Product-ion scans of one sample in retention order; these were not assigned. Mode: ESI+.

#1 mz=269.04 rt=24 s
<moz>240.88 249.92 250.91 251.94 252.90 253.89 254.85 255.85 268.98</moz>
<i>2 7 7 23 100 25 21 5 1</i>

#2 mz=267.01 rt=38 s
<moz>248.97 249.95 250.89 251.89 252.87 253.82 254.92 266.97</moz>
<i>34 17 100 24 24 7 1 7</i>

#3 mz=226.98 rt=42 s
<moz>207.99 208.87 209.87 210.88 211.87 212.99</moz>
<i>1 100 53 90 19 19</i>

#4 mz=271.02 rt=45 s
<moz>252.07 253.01 253.88 254.88 255.86 256.94 258.00 270.92</moz>
<i>4 8 100 94 30 9 2 1</i>

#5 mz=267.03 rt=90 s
<moz>248.94 249.94 250.90 251.93 252.88 253.86 254.89 266.93</moz>
<i>34 15 100 25 25 7 2 7</i>

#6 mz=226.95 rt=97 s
<moz>208.19 208.88 209.90 210.88 211.97 212.90 226.92</moz>
<i>2 100 54 93 18 20 2</i>

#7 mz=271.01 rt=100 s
<moz>243.01 252.01 252.98 253.86 254.85 255.95 256.90 257.95 270.91</moz>
<i>2 3 8 100 95 24 10 3 1</i>

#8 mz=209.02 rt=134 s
<moz>190.87 191.92 192.87 193.97 208.96</moz>
<i>100 21 27 7 20</i>

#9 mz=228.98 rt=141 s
<moz>209.94 210.86 212.02 212.91 215.10 228.93</moz>
<i>10 100 8 27 1 9</i>

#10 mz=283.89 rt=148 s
<moz>264.95 265.92 266.92 268.01 268.97</moz>
<i>89 45 100 27 12</i>

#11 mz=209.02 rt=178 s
<moz>189.91 190.90 191.88 192.99 193.99 194.91 208.87</moz>
<i>1 100 21 30 7 3 20</i>

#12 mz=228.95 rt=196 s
<moz>210.01 210.89 212.03 212.99 228.97</moz>
<i>10 100 9 29 15</i>

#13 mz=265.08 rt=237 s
<moz>248.91 249.95 250.90 251.99 252.97</moz>
<i>100 19 17 4 1</i>

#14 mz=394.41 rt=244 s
<moz>133.89 134.91 282.28 322.34 323.21 324.33 375.36 376.10 377.21</moz>
<i>100 2 9 26 58 12 1 4 9</i>

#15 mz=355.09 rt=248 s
<moz>266.93 268.04 268.95 284.84 285.91 337.32 338.46 338.99</moz>
<i>100 22 4 80 25 2 4 4</i>

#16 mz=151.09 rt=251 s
<moz>94.91 117.86 122.87 132.93 133.86 134.95 135.90 150.92</moz>
<i>1 2 2 100 50 28 4 30</i>

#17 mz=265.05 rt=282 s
<moz>248.91 249.94 250.89 252.01</moz>
<i>100 19 20 4</i>

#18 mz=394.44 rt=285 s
<moz>134.06 134.95 322.33 323.29 324.40</moz>
<i>100 5 25 59 7</i>

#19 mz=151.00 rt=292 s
<moz>132.00 132.83 133.94 134.93 150.97</moz>
<i>1 100 66 30 31</i>

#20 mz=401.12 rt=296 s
<moz>384.18 384.92 385.95 386.92 387.97</moz>
<i>4 100 45 19 8</i>

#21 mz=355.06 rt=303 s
<moz>266.93 268.00 284.84 285.96 336.13 339.14</moz>
<i>100 21 97 26 2 7</i>

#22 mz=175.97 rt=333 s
<moz>59.80 71.87 112.05 114.01 115.88 117.00 119.05 129.94 133.01 147.01 156.96 157.97 159.04 160.01</moz>
<i>39 2 1 2 28 1 2 22 3 3 100 72 10 1</i>

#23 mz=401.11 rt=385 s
<moz>341.04 382.23 383.18 383.92 384.89 386.01 387.01 388.05</moz>
<i>2 10 11 8 100 31 24 5</i>

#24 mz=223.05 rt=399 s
<moz>72.87 73.95 179.09 192.92 194.18 194.99 204.97 206.06 207.01 208.00 209.03 209.95 210.93 222.95</moz>
<i>26 5 8 9 2 40 100 34 98 20 46 5 33 6</i>

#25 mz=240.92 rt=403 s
<moz>222.99 224.91 227.00</moz>
<i>18 100 4</i>

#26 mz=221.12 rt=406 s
<moz>72.77 73.94 176.95 191.91 193.10 205.07 206.08 206.98 207.86 211.00</moz>
<i>100 7 3 1 4 31 11 23 3 5</i>

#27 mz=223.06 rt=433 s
<moz>72.95 73.96 162.88 179.01 192.95 194.97 197.05 204.85 206.04 207.03 208.04 209.05 210.93 222.94</moz>
<i>17 5 20 8 13 28 5 100 26 89 13 32 30 16</i>

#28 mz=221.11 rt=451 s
<moz>72.88 73.91 90.82 193.14 205.01 206.09 207.03</moz>
<i>100 5 1 3 36 8 22</i>

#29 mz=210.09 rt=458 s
<moz>169.05 181.10 183.14 190.90 191.97 192.90 193.97 194.99 209.92</moz>
<i>1 2 1 100 28 88 9 16 7</i>

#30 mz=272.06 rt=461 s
<moz>252.99 254.87 255.94 256.95</moz>
<i>1 100 18 18</i>

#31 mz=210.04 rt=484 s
<moz>190.89 191.90 192.89 194.01 194.99 209.98</moz>
<i>100 25 69 7 7 5</i>

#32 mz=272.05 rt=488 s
<moz>253.00 254.84 255.94 256.96</moz>
<i>2 100 16 17</i>

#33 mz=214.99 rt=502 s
<moz>194.94 195.95 196.94 199.18 212.94</moz>
<i>100 11 38 5 50</i>

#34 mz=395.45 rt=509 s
<moz>133.95 135.01 282.32 322.25 323.29 324.22</moz>
<i>100 5 10 26 63 18</i>

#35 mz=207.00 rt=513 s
<moz>146.86 161.95 179.14 179.96 187.99 189.04 189.99 190.89 191.98 192.99 196.86</moz>
<i>2 2 2 5 11 34 7 100 19 17 2</i>

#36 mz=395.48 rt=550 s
<moz>134.01 134.95 282.32 322.34 323.27 324.30</moz>
<i>100 6 10 22 71 17</i>

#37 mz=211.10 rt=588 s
<moz>169.09 192.00 192.97 193.99 195.01 196.10 211.01</moz>
<i>2 64 100 63 32 10 18</i>

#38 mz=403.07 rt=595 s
<moz>386.04 386.99 387.91 388.95 390.18</moz>
<i>94 100 36 30 1</i>

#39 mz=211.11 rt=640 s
<moz>169.14 182.04 183.18 192.00 192.90 194.02 195.00 196.04 197.05 210.99</moz>
<i>6 4 5 68 100 60 33 6 6 27</i>

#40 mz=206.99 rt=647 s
<moz>179.02 188.97 190.95 192.00 192.94</moz>
<i>3 20 100 21 15</i>

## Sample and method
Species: Stenotrophomonas maltophilia
MS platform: LTQ FT
Method: flow-probe liquid microjunction sampling, LTQ FT, MS1
Material: microbial culture
Title: 40 Microbial Strains Worldwide Real-Time Metabolomics Using Flow-Probe Raw Thermo Files
